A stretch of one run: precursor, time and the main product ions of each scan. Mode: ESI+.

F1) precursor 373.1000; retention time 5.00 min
strong (>30%): 355.197 357.069
medium (5-30%): 356.190
weak (<5%): 187.088 283.315 284.283 327.173 354.275 364.360

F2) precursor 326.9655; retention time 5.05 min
strong (>30%): 133.086 326.963
medium (5-30%): 98.984 168.007 174.992 177.112
weak (<5%): 109.101 133.050 134.089 151.073 153.070 213.109 221.102 221.139 233.037 251.047 257.137 285.011 308.061 309.065 309.155 309.198 310.157 310.200 311.939

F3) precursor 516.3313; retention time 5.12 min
strong (>30%): 498.479 499.237 507.076
medium (5-30%): 375.240 379.930 402.020 404.922 416.183 417.349 445.297 456.410 457.293 459.913 475.419 480.291 481.247 486.401 488.429 497.734 499.952 504.691 508.018
weak (<5%): 227.184 444.247 451.742 472.162 473.411 489.318

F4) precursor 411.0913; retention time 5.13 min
strong (>30%): 365.748
medium (5-30%): 276.815 327.077 375.743 388.764
weak (<5%): 347.736 369.124 393.180 394.083

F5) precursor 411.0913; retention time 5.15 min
strong (>30%): 297.037 316.923 350.878 368.941 369.898 393.019
medium (5-30%): 317.873 334.925 351.845 367.382 370.869 375.400 381.001 388.030 394.124 401.715 411.087
weak (<5%): 159.092 294.953 297.825 311.238 313.183 319.067 331.152 337.067 365.105 366.199 383.912

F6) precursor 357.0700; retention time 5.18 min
strong (>30%): 263.836 316.007 339.181 340.114
medium (5-30%): 133.042 195.143 243.065 245.232 261.914 262.990 267.103 269.058 281.984 287.125 296.995 301.017 311.182 313.131 314.033 315.312 321.067 325.081 327.080 337.036 338.379 340.970 347.850 348.691

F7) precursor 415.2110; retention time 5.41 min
strong (>30%): 119.036
medium (5-30%): 126.995 133.013 277.087 295.075 397.229 398.036 406.414
weak (<5%): 91.053 247.082 279.111 300.986 320.920 373.946 396.336

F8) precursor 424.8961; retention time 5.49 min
strong (>30%): 158.913 406.092 407.085
medium (5-30%): 311.054 330.964 383.848 388.054 389.176 408.004 415.874
weak (<5%): 159.945 323.277 365.036 378.980 381.210 395.137 401.814 416.737

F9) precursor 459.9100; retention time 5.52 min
strong (>30%): 418.861
medium (5-30%): 345.768 365.868 436.858 442.212 443.021
weak (<5%): 383.878 418.110 441.235 450.718 451.486

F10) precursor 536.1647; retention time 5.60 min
strong (>30%): 149.045 281.051 299.061 344.976 395.857
medium (5-30%): 114.962 167.055 221.084 223.063 225.042 239.094 301.871 324.887 341.017 359.028 376.886 413.868 415.036
weak (<5%): 91.057 117.959 231.952 264.890 282.899 319.880 326.965 342.897 377.846 418.873

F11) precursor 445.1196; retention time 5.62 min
strong (>30%): 149.045 158.964 341.017 359.028 398.855
medium (5-30%): 91.057 133.065 133.086 164.920 167.055 223.062 225.043 233.940 250.950 251.951 292.891 304.869 324.986 327.885 327.926 342.999 345.938 380.845
weak (<5%): 232.938 302.875 325.892 363.952 416.862

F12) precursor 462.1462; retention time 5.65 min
strong (>30%): 291.938 362.909 402.962 444.026
medium (5-30%): 115.964 119.085 159.167 197.952 205.958 229.957 268.922 274.884 286.933 292.892 309.949 337.252 344.897 367.919 380.916 385.924 386.877 386.921 401.977 404.943 420.969 427.002 432.123 456.897

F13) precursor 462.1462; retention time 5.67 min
strong (>30%): 445.052
medium (5-30%): 337.300 347.977 367.841 385.911 420.855 427.219 444.038 453.067
weak (<5%): 368.963 401.983 402.975 426.226 432.232 438.892 445.834

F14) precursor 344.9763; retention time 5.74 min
strong (>30%): 327.098
medium (5-30%): 250.926 326.121 328.146 328.974
weak (<5%): 173.097 226.245 231.144 249.042 255.224 269.145 271.149 275.111 285.187 299.109 301.187 303.310 304.009 309.312 314.850 317.213

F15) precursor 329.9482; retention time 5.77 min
strong (>30%): 96.995 98.984 149.063 163.072 169.086 269.977 270.973 294.993 311.040 312.018 312.109
medium (5-30%): 97.102 116.070 131.921 161.065 210.899 268.985 282.802 301.092 312.326

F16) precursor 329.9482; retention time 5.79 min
strong (>30%): 288.866 311.273 312.092
medium (5-30%): 163.087 216.002 225.184 226.124 252.083 253.064 253.968 295.244 299.187 306.977 312.944
weak (<5%): 187.118 196.242 215.186 227.226 251.079 255.122 269.138 270.012 283.266 284.255 285.248 286.326 287.319 294.206

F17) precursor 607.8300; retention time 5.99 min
strong (>30%): 590.687 591.383
medium (5-30%): 184.036 493.164 494.054 513.717 551.398 552.446 589.323
weak (<5%): 465.222 514.736 531.891 547.464 567.010 573.357 584.333 585.057 596.065 598.914

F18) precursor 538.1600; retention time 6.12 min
strong (>30%): 149.045 281.050 283.048 299.061 300.062 301.058 346.974 378.886 460.951
medium (5-30%): 150.043 151.041 167.055 221.083 225.044 266.889 282.051 284.900 326.885 344.975 345.975 360.877 361.026 396.890 397.857 417.034 478.958 521.916 522.916

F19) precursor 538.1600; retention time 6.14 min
strong (>30%): 496.813 505.111 521.119
medium (5-30%): 281.073 281.978 282.998 477.857 495.823 497.820 514.816 520.189 521.903
weak (<5%): 424.085 504.121 515.805 519.445

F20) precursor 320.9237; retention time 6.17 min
strong (>30%): 302.272 303.208 304.055
medium (5-30%): 195.161 203.040 205.213 206.993 208.989 211.019 221.199 227.114 239.112 251.190 257.273 261.134 275.035 277.168 279.134 280.018 285.286 286.041 312.190 312.898
weak (<5%): 146.993 233.093 250.288 275.997 293.158

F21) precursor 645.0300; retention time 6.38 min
strong (>30%): 531.011 627.328 627.988
medium (5-30%): 459.285 509.156 531.912 547.431 550.937 584.966 587.845 600.341 601.350 603.827 609.339 626.419 628.904 636.081
weak (<5%): 340.159 371.235 377.125 437.482 449.148 500.317 503.229 551.895 610.197 634.063 636.769

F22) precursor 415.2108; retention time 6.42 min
strong (>30%): 119.039
medium (5-30%): 126.995 132.964 277.066 295.087 397.214 398.045 406.443
weak (<5%): 91.031 247.149 279.084 300.963 373.979

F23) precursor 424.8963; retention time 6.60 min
strong (>30%): 158.911 406.178 407.195
medium (5-30%): 219.209 255.165 310.091 311.011 330.963 350.110 365.085 382.971 383.920 388.103 389.137 401.843 408.215 416.347
weak (<5%): 213.181 235.251 269.133 289.132 303.106 351.188 364.321 379.248 381.156 395.245 396.197

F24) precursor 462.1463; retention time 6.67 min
strong (>30%): 444.087 445.083
medium (5-30%): 367.888 401.949 420.845 427.172
weak (<5%): 337.278 348.009 385.790 400.235 402.941 416.173 418.172 419.677 429.074 432.336 438.927 441.883 445.988 453.240

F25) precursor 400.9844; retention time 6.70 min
strong (>30%): 382.411 383.248 385.906
medium (5-30%): 119.136 195.043 199.017 201.133 269.101 283.275 286.963 299.144 300.150 301.084 303.200 306.903 311.242 327.161 331.267 341.154 355.236 357.140 359.898 365.294 371.234 373.242 377.922 384.267 391.361

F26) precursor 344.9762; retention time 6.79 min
strong (>30%): 327.124
medium (5-30%): 299.171 309.113 313.242 326.150 328.124 328.962
weak (<5%): 240.269 241.135 250.944 271.043 273.127 283.179 285.104 289.117 301.219 303.056 304.018 315.103 317.244

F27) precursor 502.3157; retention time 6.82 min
strong (>30%): 361.269 460.930 461.922 484.181 485.236 493.715
medium (5-30%): 315.289 388.118 388.982 397.358 415.319 442.675 444.488 456.056 458.327 459.343 460.045 466.260 467.265 472.560 478.927 480.039 486.039 491.385 492.599 494.431
weak (<5%): 281.055 443.320

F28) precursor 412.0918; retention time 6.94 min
strong (>30%): 394.262 395.189
medium (5-30%): 227.037 298.122 323.329 356.168 366.143 368.264 371.017 377.188 384.281 393.285 395.970 402.996 403.904
weak (<5%): 210.076 213.154 241.171 293.258 299.339 324.223 329.984 337.282 342.168 352.240 369.209 376.274 396.900

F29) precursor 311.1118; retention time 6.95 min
strong (>30%): 133.065 294.206
medium (5-30%): 151.074 165.089 195.099 241.141
weak (<5%): 115.039 125.024 197.115 233.151 293.119

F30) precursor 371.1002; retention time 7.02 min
strong (>30%): 355.101
medium (5-30%): 259.125 353.187
weak (<5%): 129.064 147.025 241.120 256.299 268.274 300.300 325.260 327.287 352.327 354.260 362.436

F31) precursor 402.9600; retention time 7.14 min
strong (>30%): 283.247 384.223 385.181
medium (5-30%): 271.119 284.221 289.093 309.054 327.012 341.281 357.214 360.892 362.013 366.396 367.249 368.272 373.352 380.099 386.198 387.038 387.982 394.139 394.818
weak (<5%): 313.197 331.188 339.227 343.134 372.282 375.224

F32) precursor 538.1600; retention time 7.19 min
strong (>30%): 505.113 520.046 521.118
medium (5-30%): 281.092 283.033 477.914 496.860 497.876 521.786
weak (<5%): 282.055 424.177 503.237 504.169 514.777 528.961

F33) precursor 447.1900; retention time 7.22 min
strong (>30%): 429.218 431.107
medium (5-30%): 119.050 120.034 174.874 333.019 343.034 401.280 405.830 411.162 417.232 428.261 430.150
weak (<5%): 121.088 141.134 148.939 221.192 279.193 289.205 297.091 307.214 313.091 329.234 403.177 406.886 412.187 438.264 438.941

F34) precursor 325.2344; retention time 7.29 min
strong (>30%): 211.114 255.101
medium (5-30%): 164.978 209.074 279.166 290.196 307.148 308.143
weak (<5%): 151.089 231.002 233.190 269.170 284.104 297.200

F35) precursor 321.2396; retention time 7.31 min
strong (>30%): 251.139
medium (5-30%): 221.192 291.233 303.160 304.026
weak (<5%): 169.103 209.062 233.179 261.216 285.262 293.189 302.274

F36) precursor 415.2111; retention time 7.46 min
strong (>30%): 119.032
medium (5-30%): 126.963 277.046 295.089 397.202
weak (<5%): 91.057 132.974 227.086 247.019 279.075 398.034

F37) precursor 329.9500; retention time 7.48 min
strong (>30%): 288.919 311.204 312.192 313.140
medium (5-30%): 253.034 254.090 269.037 283.171 284.235 293.329 294.073 295.204 301.146
weak (<5%): 175.133 227.133 228.213 229.177 251.077 252.140 267.116 270.091 273.081 285.246 286.169 302.148 306.957 315.231 321.307

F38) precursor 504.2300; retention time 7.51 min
strong (>30%): 445.196 462.912 469.290 486.265 487.197 495.468
medium (5-30%): 133.084 281.106 282.023 354.063 363.304 390.102 411.148 413.155 427.220 431.059 443.377 444.068 448.321 461.691 468.239 473.335 474.320 481.089 485.411 492.484
weak (<5%): 108.120 311.224

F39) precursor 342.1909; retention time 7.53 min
strong (>30%): 281.171
medium (5-30%): 324.173 325.120 326.906
weak (<5%): 282.202 296.241 307.230 323.284

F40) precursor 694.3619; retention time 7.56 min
strong (>30%): 659.333 676.325 677.368
medium (5-30%): 259.142 273.152 459.323 473.253 509.389 601.406 609.075 650.423 658.043 685.829
weak (<5%): 311.295 477.327 506.972 512.373 580.154 583.388 622.236 632.307 638.630 641.204 649.728 668.941 672.142 678.040 684.953

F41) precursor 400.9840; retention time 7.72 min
strong (>30%): 201.070 382.432 383.223
medium (5-30%): 255.143 265.117 281.168 283.276 285.206 287.184 299.131 300.194 301.168 303.258 311.271 326.727 329.276 345.115 355.270 357.086 365.284 371.303 384.169 385.948
weak (<5%): 183.142 233.137 354.439 359.131 360.038

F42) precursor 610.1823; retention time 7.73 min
strong (>30%): 285.009 355.069
medium (5-30%): 149.044 221.084 239.094 281.051 299.061 344.977 400.984 415.036 418.994
weak (<5%): 91.057 167.055 225.043 268.978 283.264

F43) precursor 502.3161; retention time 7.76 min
strong (>30%): 123.972 261.772 345.899 364.310

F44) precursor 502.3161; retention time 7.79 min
strong (>30%): 361.284 484.335 485.302
medium (5-30%): 388.060 397.262 401.352 409.026 413.193 415.209 426.235 443.223 456.354 457.542 459.325 460.982 461.888 467.246 470.434 471.304 472.348 478.872 479.996 486.030 493.100 493.955 495.541
weak (<5%): 454.373 458.269

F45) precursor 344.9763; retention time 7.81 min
strong (>30%): 327.170
medium (5-30%): 155.056 173.041 213.085 217.081 241.015 242.089 326.168 328.159 329.076
weak (<5%): 185.105 214.121 271.135 281.227 285.166 288.262 289.239 299.204 309.161 313.232 315.024 317.232

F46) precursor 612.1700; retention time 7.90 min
strong (>30%): 355.070 356.069 357.067
medium (5-30%): 97.878 122.164 133.066 149.044 158.963 167.055 171.141 221.084 223.082 237.792 238.154 239.097 241.093 285.010 286.010 287.005 289.013 299.063 301.058 393.213 402.975 420.993 534.965 571.507 595.933

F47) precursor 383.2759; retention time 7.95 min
strong (>30%): 269.119 313.121
medium (5-30%): 165.006 209.018 247.110 337.182 365.164
weak (<5%): 291.132

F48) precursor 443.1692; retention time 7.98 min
strong (>30%): 119.027 309.065 413.190 425.174
medium (5-30%): 111.083 133.009 158.900 162.958 279.168 290.993 293.036 383.196 397.260 401.781 424.241 426.243 433.939 434.906
weak (<5%): 146.955 273.032 297.149 305.113 323.216 329.201 349.032 407.289 408.259 420.956

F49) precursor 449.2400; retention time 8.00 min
strong (>30%): 393.102 431.246 432.232
medium (5-30%): 315.091 403.190 413.293 414.217 419.161 433.146 440.541
weak (<5%): 120.100 293.147 309.236 313.145 335.086 355.107 369.268 377.183 389.297 401.272 406.320 407.847 427.663 430.346

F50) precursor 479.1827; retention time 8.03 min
strong (>30%): 119.027 251.128 279.114 361.186 397.176 461.157 462.066
medium (5-30%): 343.042 345.139 365.132 419.023 436.998 437.892 443.249 449.243 462.950 470.418
weak (<5%): 133.038 199.185 211.064 259.156 359.145 379.126 417.415 433.225 438.920 444.292 451.153

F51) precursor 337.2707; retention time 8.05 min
strong (>30%): 175.021 267.201 319.137
medium (5-30%): 163.081 221.180 281.175 291.235 293.160 295.070 301.238 309.079 320.189
weak (<5%): 147.099 151.146 175.809 183.197 203.185 233.187 235.215 237.194 239.203 243.175 255.215 261.150 277.180 296.084 307.365 328.245

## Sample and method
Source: Homo sapiens
Acquired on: LTQ Orbitrap Velos
Study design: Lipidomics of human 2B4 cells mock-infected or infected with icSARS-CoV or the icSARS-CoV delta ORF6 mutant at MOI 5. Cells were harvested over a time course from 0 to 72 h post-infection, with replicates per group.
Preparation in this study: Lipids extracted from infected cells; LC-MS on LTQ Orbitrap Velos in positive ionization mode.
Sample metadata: treatment: icSARS-CoV infection; method: lipidomics, positive ionization, LTQ Orbitrap Velos; strain: 2B4; time: 72 h post-infection; material: cells; dose: MOI 5
Dataset: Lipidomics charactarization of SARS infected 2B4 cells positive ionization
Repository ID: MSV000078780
